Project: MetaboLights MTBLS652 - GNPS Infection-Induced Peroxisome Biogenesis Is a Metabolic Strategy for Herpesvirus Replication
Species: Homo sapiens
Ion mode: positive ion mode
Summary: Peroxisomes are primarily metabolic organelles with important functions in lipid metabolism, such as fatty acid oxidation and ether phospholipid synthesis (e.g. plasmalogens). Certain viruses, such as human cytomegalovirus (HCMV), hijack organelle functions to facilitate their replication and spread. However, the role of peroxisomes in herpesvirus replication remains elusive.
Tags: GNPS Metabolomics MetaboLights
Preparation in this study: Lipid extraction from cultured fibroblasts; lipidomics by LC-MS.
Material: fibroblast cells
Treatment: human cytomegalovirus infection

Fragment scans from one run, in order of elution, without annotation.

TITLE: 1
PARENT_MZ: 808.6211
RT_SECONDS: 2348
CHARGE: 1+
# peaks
790.211/10,
763.500/2,
448.160/100,
420.210/1,
392.266/3,
361.133/10,
350.231/13
//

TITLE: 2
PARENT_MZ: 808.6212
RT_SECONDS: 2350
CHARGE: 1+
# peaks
790.218/8,
667.136/2,
448.765/1,
448.175/100,
392.257/1,
361.194/11,
350.216/11
//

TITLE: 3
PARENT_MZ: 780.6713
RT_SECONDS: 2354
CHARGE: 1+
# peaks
763.211/4,
737.710/7,
737.165/100,
734.454/4,
639.414/3,
618.350/7,
600.385/21,
278.258/9,
264.192/66,
250.172/6
//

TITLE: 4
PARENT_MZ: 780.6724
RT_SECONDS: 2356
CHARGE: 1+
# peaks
762.953/9,
737.793/6,
737.193/100,
618.075/6,
617.289/8,
602.718/5,
600.257/29,
599.543/5,
354.292/5,
264.071/56
//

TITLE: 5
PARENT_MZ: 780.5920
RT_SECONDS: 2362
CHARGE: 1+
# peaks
763.215/4,
762.501/3,
737.172/100,
736.358/4,
734.176/3,
639.334/2,
600.283/11,
442.070/2,
296.129/2,
264.185/10
//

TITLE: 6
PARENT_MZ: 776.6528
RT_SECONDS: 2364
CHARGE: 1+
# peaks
758.456/100,
757.548/31,
733.702/23,
730.198/45,
728.042/23,
695.000/84,
657.116/25,
591.383/95,
446.701/22,
392.179/66
//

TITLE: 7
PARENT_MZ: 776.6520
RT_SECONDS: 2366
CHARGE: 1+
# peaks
758.902/55,
758.256/39,
740.979/46,
731.512/33,
730.195/100,
716.527/25,
671.394/36,
669.167/37,
591.395/60,
562.077/29
//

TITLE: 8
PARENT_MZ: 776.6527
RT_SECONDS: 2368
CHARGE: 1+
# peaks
758.659/29,
730.180/100,
708.085/23,
677.139/20,
659.404/32,
658.645/19,
640.880/27,
591.279/36,
538.258/14,
392.095/25
//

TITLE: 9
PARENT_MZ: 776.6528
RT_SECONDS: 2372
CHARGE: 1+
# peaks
767.286/16,
759.205/17,
758.445/82,
757.492/20,
732.371/19,
730.321/100,
718.368/17,
591.312/18,
341.034/16,
313.215/17
//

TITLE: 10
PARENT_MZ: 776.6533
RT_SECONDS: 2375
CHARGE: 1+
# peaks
759.240/17,
757.544/14,
740.583/15,
733.448/18,
730.291/100,
548.123/15,
541.364/14,
428.866/14,
392.262/23,
312.124/16
//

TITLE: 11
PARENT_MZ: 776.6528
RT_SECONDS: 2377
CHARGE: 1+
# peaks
758.613/32,
733.203/20,
730.448/100,
712.747/33,
698.860/18,
694.970/18,
658.697/24,
538.204/27,
502.745/30,
391.874/32
//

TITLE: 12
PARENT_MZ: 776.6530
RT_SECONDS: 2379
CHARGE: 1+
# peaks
759.534/14,
758.114/22,
731.207/19,
730.329/100,
705.212/11,
659.873/9,
591.357/11,
446.452/8,
392.087/14,
280.884/8
//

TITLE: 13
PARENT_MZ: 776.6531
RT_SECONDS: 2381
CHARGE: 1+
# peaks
758.930/11,
758.368/8,
730.088/100,
702.139/5,
666.297/6,
662.292/6,
592.708/6,
591.547/14,
392.313/12,
303.948/6
//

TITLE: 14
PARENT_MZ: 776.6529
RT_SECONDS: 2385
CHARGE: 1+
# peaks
758.436/37,
757.364/11,
740.635/9,
738.204/10,
730.267/100,
671.390/11,
591.315/12,
538.326/14,
392.295/9,
387.372/10
//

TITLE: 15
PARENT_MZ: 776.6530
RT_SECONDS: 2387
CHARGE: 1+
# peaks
758.265/53,
738.791/18,
730.715/33,
730.211/100,
635.505/34,
591.137/26,
538.399/21,
445.005/20,
392.033/33,
370.981/19
//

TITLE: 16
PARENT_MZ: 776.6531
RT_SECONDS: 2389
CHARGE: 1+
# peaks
766.781/12,
759.078/15,
758.312/38,
730.268/100,
713.285/15,
659.062/21,
538.355/21,
392.307/41,
386.377/13,
349.195/12
//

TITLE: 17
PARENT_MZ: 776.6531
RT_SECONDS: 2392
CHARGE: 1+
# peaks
758.381/33,
740.267/10,
730.257/100,
729.616/20,
659.215/15,
644.396/21,
591.457/28,
538.279/16,
391.977/12,
390.044/22
//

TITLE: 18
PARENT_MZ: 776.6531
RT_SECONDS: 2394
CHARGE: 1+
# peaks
759.441/13,
758.810/38,
730.263/100,
728.534/15,
700.008/25,
538.509/19,
405.141/12,
390.042/29,
299.037/13,
291.059/15
//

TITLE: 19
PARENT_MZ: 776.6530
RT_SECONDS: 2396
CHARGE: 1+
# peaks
758.200/36,
739.788/16,
730.432/25,
729.909/100,
591.379/32,
538.226/18,
524.084/16,
392.156/20,
370.982/23,
368.254/19
//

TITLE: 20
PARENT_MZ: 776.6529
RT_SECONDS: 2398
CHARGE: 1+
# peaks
758.723/15,
737.944/11,
733.542/9,
730.235/100,
678.165/23,
632.448/12,
449.000/16,
444.289/10,
392.101/12,
283.150/19
//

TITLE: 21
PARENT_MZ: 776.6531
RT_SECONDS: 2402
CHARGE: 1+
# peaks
759.097/41,
758.388/100,
757.707/29,
730.271/65,
676.534/31,
635.276/26,
629.953/26,
591.587/24,
538.259/34,
501.801/22
//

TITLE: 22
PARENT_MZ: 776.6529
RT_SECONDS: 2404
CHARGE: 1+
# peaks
758.701/78,
737.867/19,
731.797/22,
730.205/100,
709.447/18,
646.294/22,
623.043/42,
538.126/39,
445.103/33,
430.971/19
//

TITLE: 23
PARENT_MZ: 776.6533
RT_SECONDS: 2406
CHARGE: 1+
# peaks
758.392/68,
730.358/100,
729.454/16,
713.187/45,
623.374/23,
591.387/43,
539.695/25,
477.789/25,
385.257/19,
354.829/25
//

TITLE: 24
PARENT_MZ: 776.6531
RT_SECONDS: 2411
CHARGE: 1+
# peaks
758.435/68,
757.921/27,
730.097/100,
612.693/19,
591.298/45,
469.947/19,
392.372/44,
385.285/72,
364.043/21,
340.954/26
//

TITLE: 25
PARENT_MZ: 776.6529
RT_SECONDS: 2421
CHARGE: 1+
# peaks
759.039/60,
758.263/100,
740.865/20,
658.475/36,
635.284/25,
612.545/28,
591.602/40,
538.340/41,
308.667/27,
265.132/25
//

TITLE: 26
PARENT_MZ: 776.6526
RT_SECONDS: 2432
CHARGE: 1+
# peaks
758.584/100,
757.705/65,
744.658/30,
739.917/38,
729.694/37,
634.456/27,
591.419/30,
587.697/28,
502.984/57,
392.084/24
//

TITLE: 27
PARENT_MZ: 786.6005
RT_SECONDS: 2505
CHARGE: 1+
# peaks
769.087/12,
768.372/28,
766.124/5,
754.456/5,
645.352/100,
644.535/16,
501.479/8,
464.778/6,
393.685/9,
391.992/8
//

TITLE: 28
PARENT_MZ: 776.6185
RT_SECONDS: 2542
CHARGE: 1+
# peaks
758.362/16,
740.959/3,
730.290/17,
715.638/6,
714.486/4,
661.487/3,
635.255/100,
633.554/5,
592.755/3,
498.807/6
//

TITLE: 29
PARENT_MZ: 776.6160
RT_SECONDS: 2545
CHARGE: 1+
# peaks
759.283/4,
758.376/10,
730.211/16,
713.510/3,
671.456/3,
635.262/100,
612.451/2,
502.798/4,
392.207/4,
390.117/2
//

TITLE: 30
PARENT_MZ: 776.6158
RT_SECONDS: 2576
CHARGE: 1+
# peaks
759.150/5,
758.561/13,
757.659/10,
744.327/6,
740.383/9,
635.813/8,
635.227/100,
591.309/7,
516.735/9,
357.112/6
//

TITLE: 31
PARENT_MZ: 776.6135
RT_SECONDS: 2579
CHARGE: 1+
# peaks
758.541/18,
758.004/9,
641.954/4,
635.435/100,
634.857/13,
561.949/4,
520.584/9,
493.430/8,
392.289/5,
282.111/5
//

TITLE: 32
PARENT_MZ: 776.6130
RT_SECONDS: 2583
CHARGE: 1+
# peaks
758.368/38,
732.859/9,
659.171/6,
649.336/10,
635.386/100,
634.596/13,
555.220/6,
498.530/7,
392.205/6,
340.778/6
//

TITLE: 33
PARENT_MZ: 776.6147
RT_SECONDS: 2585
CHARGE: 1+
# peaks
758.411/18,
729.803/12,
712.958/12,
689.267/10,
635.654/32,
635.092/100,
591.198/8,
444.734/8,
392.309/15,
370.968/11
//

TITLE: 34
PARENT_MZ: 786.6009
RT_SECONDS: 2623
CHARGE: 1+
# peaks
769.392/23,
768.609/100,
727.302/16,
723.629/21,
696.882/14,
645.350/27,
392.354/36,
377.929/17,
364.052/15,
257.199/20
//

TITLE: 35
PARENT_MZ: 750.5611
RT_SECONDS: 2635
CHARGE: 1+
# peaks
732.252/45,
709.124/15,
705.047/16,
703.723/100,
687.424/14,
663.045/35,
584.017/18,
392.068/31,
390.279/56,
364.155/16
//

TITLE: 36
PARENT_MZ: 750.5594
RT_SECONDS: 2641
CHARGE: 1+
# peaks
732.706/34,
704.832/56,
704.004/100,
662.275/37,
615.507/31,
595.602/27,
562.168/38,
392.038/92,
390.132/77,
361.116/25
//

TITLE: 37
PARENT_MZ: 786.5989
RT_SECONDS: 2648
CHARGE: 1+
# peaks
768.264/30,
739.697/33,
728.995/25,
728.284/19,
713.747/26,
707.622/21,
530.966/19,
474.161/35,
392.235/100,
313.173/18
//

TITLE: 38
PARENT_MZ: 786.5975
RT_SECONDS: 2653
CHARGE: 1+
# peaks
777.613/14,
768.666/69,
742.823/10,
688.093/37,
645.248/23,
635.624/11,
610.544/10,
474.312/100,
394.963/16,
353.050/12
//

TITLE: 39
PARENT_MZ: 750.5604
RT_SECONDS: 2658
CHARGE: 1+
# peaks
733.815/46,
732.285/73,
730.458/33,
705.093/39,
703.761/100,
614.116/21,
591.202/27,
584.616/25,
584.082/61,
390.284/61
//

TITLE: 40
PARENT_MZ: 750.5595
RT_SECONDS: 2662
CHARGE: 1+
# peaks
732.557/66,
705.053/16,
703.882/29,
663.303/15,
602.867/19,
584.004/100,
544.949/17,
495.828/36,
473.378/15,
390.232/54
//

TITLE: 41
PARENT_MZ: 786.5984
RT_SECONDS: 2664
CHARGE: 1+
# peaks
768.395/13,
750.727/9,
739.928/8,
688.041/11,
651.118/7,
573.554/7,
502.243/7,
474.223/100,
392.180/8,
364.321/8
//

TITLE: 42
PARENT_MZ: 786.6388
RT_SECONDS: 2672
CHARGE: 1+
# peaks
768.434/14,
688.048/3,
635.819/2,
502.255/4,
474.168/100,
423.330/5,
391.984/8,
376.336/5,
364.177/11,
313.034/8
//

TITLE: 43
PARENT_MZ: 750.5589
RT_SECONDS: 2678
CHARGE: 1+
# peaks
732.274/100,
708.254/50,
703.909/82,
699.344/42,
682.154/41,
651.075/32,
645.207/42,
563.140/46,
422.826/36,
390.138/97
//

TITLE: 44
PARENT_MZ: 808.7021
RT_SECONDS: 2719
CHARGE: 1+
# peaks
765.302/100,
761.972/12,
749.194/16,
748.494/15,
630.862/16,
630.270/32,
628.796/15,
628.155/99,
278.210/59,
264.140/76
//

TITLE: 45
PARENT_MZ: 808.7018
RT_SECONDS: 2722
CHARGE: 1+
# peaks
790.755/21,
770.446/11,
765.252/100,
646.636/15,
630.793/12,
628.293/88,
492.038/10,
350.284/8,
278.245/55,
264.230/70
//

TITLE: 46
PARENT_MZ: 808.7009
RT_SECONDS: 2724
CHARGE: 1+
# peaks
790.536/17,
774.595/10,
765.137/100,
763.283/8,
740.147/10,
684.863/8,
646.471/16,
628.285/54,
278.345/57,
264.182/36
//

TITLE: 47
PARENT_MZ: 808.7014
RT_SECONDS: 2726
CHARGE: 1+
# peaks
790.567/18,
787.994/14,
774.789/13,
765.292/100,
749.415/18,
630.649/15,
628.205/86,
601.380/10,
278.258/46,
264.155/47
//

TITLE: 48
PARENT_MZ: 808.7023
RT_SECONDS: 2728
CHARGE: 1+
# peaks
790.295/22,
765.427/100,
764.597/17,
762.046/12,
696.482/11,
646.367/13,
628.505/16,
627.969/18,
278.092/27,
264.289/19
//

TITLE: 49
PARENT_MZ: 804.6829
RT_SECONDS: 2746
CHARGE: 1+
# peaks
786.370/100,
777.120/23,
770.744/39,
758.226/60,
683.872/25,
548.789/32,
546.378/15,
488.713/50,
434.495/20,
391.294/20
//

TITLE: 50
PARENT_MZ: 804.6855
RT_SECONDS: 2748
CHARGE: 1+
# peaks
786.444/100,
770.952/39,
770.452/25,
761.377/39,
758.188/44,
584.214/18,
548.517/23,
488.974/35,
478.199/28,
332.106/20
//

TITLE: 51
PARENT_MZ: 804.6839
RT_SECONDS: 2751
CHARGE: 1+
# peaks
786.361/100,
761.163/32,
758.527/59,
757.793/44,
641.589/22,
633.464/31,
629.122/23,
548.688/100,
524.082/37,
488.908/46
//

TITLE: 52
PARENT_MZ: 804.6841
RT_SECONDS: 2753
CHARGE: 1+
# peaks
795.197/22,
786.401/66,
758.330/100,
745.955/26,
736.859/20,
698.088/33,
687.338/22,
548.558/53,
488.810/43,
478.379/19
//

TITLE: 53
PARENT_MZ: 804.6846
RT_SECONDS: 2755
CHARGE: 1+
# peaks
786.651/67,
786.100/50,
770.625/100,
761.321/54,
758.437/24,
757.870/80,
504.207/26,
488.714/73,
432.154/27,
341.245/22
//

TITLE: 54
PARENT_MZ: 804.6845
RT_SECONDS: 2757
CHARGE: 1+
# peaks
786.666/85,
785.902/57,
771.696/16,
770.241/24,
758.283/100,
726.550/32,
663.589/19,
488.834/50,
379.962/16,
354.898/23
//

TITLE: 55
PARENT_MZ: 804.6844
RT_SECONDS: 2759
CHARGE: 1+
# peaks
786.604/35,
769.009/10,
758.880/10,
758.241/100,
741.861/6,
694.278/7,
687.414/8,
659.262/13,
432.400/9,
400.732/12
//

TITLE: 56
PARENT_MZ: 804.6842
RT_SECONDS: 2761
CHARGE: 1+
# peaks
786.514/32,
770.553/12,
758.297/100,
687.414/14,
663.458/7,
548.758/15,
548.172/7,
488.895/12,
414.970/7,
280.959/6
//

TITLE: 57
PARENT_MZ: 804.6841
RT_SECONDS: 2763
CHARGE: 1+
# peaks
787.325/21,
786.504/34,
770.760/12,
758.445/100,
757.765/20,
691.614/5,
581.872/6,
566.347/21,
548.657/19,
488.969/17
//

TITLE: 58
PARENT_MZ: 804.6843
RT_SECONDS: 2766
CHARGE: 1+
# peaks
787.381/9,
786.639/16,
786.066/70,
758.398/100,
692.366/8,
566.291/14,
488.873/24,
460.819/13,
428.738/13,
354.969/12
//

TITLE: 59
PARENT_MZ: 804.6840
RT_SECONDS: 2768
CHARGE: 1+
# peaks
786.871/8,
786.153/73,
774.178/14,
770.796/16,
758.269/100,
745.418/11,
725.951/10,
722.822/8,
701.448/8,
548.989/28
//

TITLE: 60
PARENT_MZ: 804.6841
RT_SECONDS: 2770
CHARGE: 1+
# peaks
786.586/27,
785.914/24,
770.697/26,
758.162/100,
757.409/25,
742.296/16,
674.685/18,
640.629/11,
566.293/29,
488.654/10
//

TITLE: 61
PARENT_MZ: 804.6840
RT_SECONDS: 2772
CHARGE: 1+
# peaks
787.046/20,
786.340/100,
785.654/9,
774.218/8,
770.560/10,
768.502/9,
758.199/90,
566.189/29,
548.798/16,
488.900/33
//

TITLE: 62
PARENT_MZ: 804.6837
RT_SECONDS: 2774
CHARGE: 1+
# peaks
786.466/48,
759.352/13,
758.327/100,
754.467/13,
687.248/12,
675.304/16,
589.536/9,
566.332/21,
524.270/22,
354.883/15
//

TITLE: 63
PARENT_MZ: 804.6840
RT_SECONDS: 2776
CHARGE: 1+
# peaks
787.228/20,
786.466/51,
770.643/21,
759.411/16,
758.147/100,
740.502/9,
659.414/9,
621.505/14,
562.353/13,
548.938/23
//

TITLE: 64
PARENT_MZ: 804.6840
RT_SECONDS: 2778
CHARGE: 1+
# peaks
786.573/50,
770.861/7,
758.325/100,
757.034/5,
686.959/8,
669.664/7,
566.265/6,
548.874/9,
488.820/17,
487.039/5
//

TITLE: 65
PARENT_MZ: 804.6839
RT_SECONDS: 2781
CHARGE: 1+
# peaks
787.045/14,
786.393/86,
785.540/12,
758.374/100,
722.976/25,
683.698/13,
566.302/43,
488.797/78,
433.954/21,
432.713/16
//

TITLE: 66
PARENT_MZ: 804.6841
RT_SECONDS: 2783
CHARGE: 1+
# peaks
787.609/21,
786.475/95,
785.911/100,
770.624/53,
758.244/98,
757.725/83,
726.399/22,
619.540/27,
566.399/27,
414.795/40
//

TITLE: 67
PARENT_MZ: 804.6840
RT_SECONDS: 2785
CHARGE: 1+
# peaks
786.434/32,
785.895/27,
770.431/20,
768.983/12,
758.358/100,
726.183/8,
719.869/8,
566.495/8,
488.744/20,
414.866/9
//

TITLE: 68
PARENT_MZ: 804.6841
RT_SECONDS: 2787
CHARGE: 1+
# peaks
786.751/22,
785.941/41,
772.065/12,
758.245/100,
756.393/13,
704.578/9,
584.866/12,
548.519/10,
489.021/28,
354.993/8
//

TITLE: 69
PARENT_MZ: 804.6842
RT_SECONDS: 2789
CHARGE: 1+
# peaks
786.854/25,
786.234/48,
758.005/100,
757.061/22,
726.413/20,
710.411/26,
619.327/19,
566.339/42,
548.814/36,
488.854/40
//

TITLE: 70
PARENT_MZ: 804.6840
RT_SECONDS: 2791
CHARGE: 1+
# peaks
786.672/34,
785.865/38,
758.180/100,
757.429/69,
726.148/11,
686.953/11,
663.648/13,
565.957/13,
548.765/33,
488.754/13
//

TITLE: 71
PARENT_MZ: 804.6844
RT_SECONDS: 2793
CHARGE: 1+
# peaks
786.648/13,
786.095/35,
770.451/43,
758.240/100,
741.411/14,
687.387/15,
663.523/15,
488.848/30,
474.993/13,
414.702/18
//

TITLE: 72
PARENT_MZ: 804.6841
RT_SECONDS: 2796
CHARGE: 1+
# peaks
786.584/67,
768.244/8,
758.141/100,
726.660/22,
716.094/15,
694.620/7,
662.845/11,
566.313/20,
548.851/8,
488.901/12
//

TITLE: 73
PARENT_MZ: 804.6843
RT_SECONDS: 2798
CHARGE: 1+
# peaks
787.211/17,
786.337/69,
770.655/78,
758.764/20,
758.173/100,
751.279/14,
591.444/13,
566.475/20,
524.035/20,
488.574/25
//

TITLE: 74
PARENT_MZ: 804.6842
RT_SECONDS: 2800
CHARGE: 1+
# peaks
787.069/27,
786.365/71,
769.144/18,
760.835/15,
758.717/30,
758.130/100,
757.296/14,
566.290/12,
488.854/35,
415.066/19
//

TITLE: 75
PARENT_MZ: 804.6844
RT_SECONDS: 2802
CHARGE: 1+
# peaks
787.808/15,
786.485/100,
770.478/50,
758.099/84,
757.452/31,
756.048/12,
727.008/15,
619.366/15,
488.542/15,
478.361/11
//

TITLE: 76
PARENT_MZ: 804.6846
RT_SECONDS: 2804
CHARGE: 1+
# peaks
786.516/100,
785.923/23,
770.510/18,
758.888/38,
758.249/32,
757.258/14,
756.497/11,
669.942/12,
548.899/24,
522.988/11
//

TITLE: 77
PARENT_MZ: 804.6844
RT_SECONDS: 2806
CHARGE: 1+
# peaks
786.352/100,
770.571/98,
758.168/93,
677.594/22,
673.534/23,
663.338/38,
566.497/39,
555.911/30,
548.922/39,
502.682/36
//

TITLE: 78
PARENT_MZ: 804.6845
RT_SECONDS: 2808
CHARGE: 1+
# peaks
786.742/57,
786.060/83,
770.484/85,
758.521/75,
757.985/100,
742.045/21,
697.157/39,
621.447/21,
524.349/52,
488.876/87
//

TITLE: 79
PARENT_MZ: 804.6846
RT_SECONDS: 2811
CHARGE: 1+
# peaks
787.003/21,
786.446/100,
785.877/62,
774.392/34,
770.651/45,
760.276/25,
758.252/26,
735.753/28,
548.847/84,
548.347/33
//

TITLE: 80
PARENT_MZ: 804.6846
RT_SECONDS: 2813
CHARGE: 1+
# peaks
787.712/15,
786.537/100,
785.831/28,
767.909/19,
758.249/46,
715.374/18,
689.753/24,
548.800/16,
523.528/14,
415.965/15
//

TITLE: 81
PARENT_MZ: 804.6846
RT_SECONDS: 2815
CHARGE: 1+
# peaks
786.866/32,
786.366/100,
770.750/68,
733.943/26,
712.783/27,
707.672/29,
687.152/35,
605.449/28,
549.042/24,
524.115/46
//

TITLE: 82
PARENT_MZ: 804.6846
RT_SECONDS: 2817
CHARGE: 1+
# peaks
786.933/42,
786.265/100,
770.560/35,
757.860/47,
680.089/23,
638.418/25,
488.823/43,
414.992/30,
355.045/39,
344.241/21
//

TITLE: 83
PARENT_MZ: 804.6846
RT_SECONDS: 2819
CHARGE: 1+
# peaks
787.123/35,
786.167/100,
775.745/25,
758.118/37,
683.092/23,
673.927/32,
667.901/23,
645.203/17,
586.032/18,
489.363/21
//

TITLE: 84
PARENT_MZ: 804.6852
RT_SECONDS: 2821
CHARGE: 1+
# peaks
786.705/100,
786.200/66,
770.715/33,
761.952/28,
758.127/70,
747.265/26,
726.211/20,
700.011/26,
687.356/19,
548.901/49
//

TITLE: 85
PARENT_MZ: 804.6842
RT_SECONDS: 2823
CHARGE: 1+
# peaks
786.718/100,
786.100/21,
770.403/26,
761.855/34,
757.613/15,
744.253/14,
663.226/30,
657.036/21,
548.800/18,
489.072/26
//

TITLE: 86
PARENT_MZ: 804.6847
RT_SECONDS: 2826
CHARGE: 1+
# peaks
794.534/21,
786.783/82,
786.006/42,
770.776/33,
761.732/36,
758.084/100,
736.543/19,
729.826/20,
524.238/24,
488.878/27
//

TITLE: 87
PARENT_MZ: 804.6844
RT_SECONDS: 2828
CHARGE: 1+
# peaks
786.857/100,
786.265/87,
770.657/67,
758.169/59,
683.188/26,
663.404/21,
639.382/24,
575.615/28,
488.852/80,
355.386/30
//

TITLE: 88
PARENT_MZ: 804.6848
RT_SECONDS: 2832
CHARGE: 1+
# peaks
786.666/100,
785.649/24,
770.384/84,
768.156/34,
757.863/39,
719.290/27,
663.407/25,
605.418/18,
548.845/24,
524.131/21
//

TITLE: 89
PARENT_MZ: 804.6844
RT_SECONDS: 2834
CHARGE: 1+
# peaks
786.414/84,
770.607/100,
769.946/53,
761.542/21,
758.250/26,
582.901/25,
566.420/24,
524.242/22,
488.789/42,
281.018/20
//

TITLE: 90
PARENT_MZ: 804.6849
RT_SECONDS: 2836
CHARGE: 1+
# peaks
787.313/61,
786.621/95,
786.063/28,
774.035/25,
761.495/26,
758.305/39,
696.993/32,
524.091/41,
488.875/100,
414.877/33
//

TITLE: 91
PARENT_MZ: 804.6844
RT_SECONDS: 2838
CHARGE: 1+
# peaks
787.128/26,
786.599/100,
785.985/68,
770.363/89,
759.010/17,
758.085/31,
687.694/20,
663.158/25,
615.322/23,
547.806/16
//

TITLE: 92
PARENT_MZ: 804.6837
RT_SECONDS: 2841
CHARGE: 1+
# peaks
787.303/31,
786.544/100,
770.721/16,
769.125/17,
758.979/23,
684.519/18,
663.195/39,
524.510/19,
488.405/27,
400.875/20
//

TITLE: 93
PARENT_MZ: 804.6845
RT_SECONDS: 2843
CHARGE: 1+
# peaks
787.111/8,
786.343/100,
785.431/9,
781.117/8,
770.750/14,
759.291/10,
758.696/11,
619.273/11,
548.801/9,
354.952/7
//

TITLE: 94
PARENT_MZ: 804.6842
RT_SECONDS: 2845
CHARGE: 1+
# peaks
786.844/55,
786.279/100,
770.701/32,
769.120/19,
767.648/18,
765.699/18,
705.308/31,
548.821/20,
524.177/34,
488.939/37
//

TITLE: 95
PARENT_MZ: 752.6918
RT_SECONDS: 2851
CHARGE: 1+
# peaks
735.181/24,
689.104/28,
681.481/33,
661.126/19,
616.488/38,
586.154/25,
566.333/20,
546.188/30,
392.150/100,
390.163/20
//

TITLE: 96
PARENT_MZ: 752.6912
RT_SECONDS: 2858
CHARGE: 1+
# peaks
734.425/55,
716.112/19,
707.257/18,
671.300/24,
653.148/20,
542.872/14,
542.035/20,
392.120/100,
390.250/25,
383.161/23
//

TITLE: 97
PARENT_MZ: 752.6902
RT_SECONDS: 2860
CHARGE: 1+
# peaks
735.211/14,
734.357/49,
715.465/24,
705.976/100,
702.869/17,
674.335/19,
545.125/16,
491.692/15,
392.275/36,
332.963/14
//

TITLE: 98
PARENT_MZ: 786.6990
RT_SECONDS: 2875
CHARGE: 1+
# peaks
769.288/68,
768.740/33,
768.070/31,
750.497/19,
749.688/18,
723.328/30,
689.238/21,
688.084/100,
476.369/18,
448.228/48
//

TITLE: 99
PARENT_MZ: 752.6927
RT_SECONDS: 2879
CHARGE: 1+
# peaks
750.999/32,
735.552/41,
734.725/75,
734.079/75,
724.334/32,
707.418/43,
688.910/100,
673.451/33,
498.753/40,
392.041/76
//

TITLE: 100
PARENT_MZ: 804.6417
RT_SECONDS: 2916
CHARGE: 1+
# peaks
786.974/7,
786.248/30,
784.675/8,
758.680/48,
758.131/71,
751.454/8,
704.496/7,
683.741/9,
663.858/9,
663.229/100
//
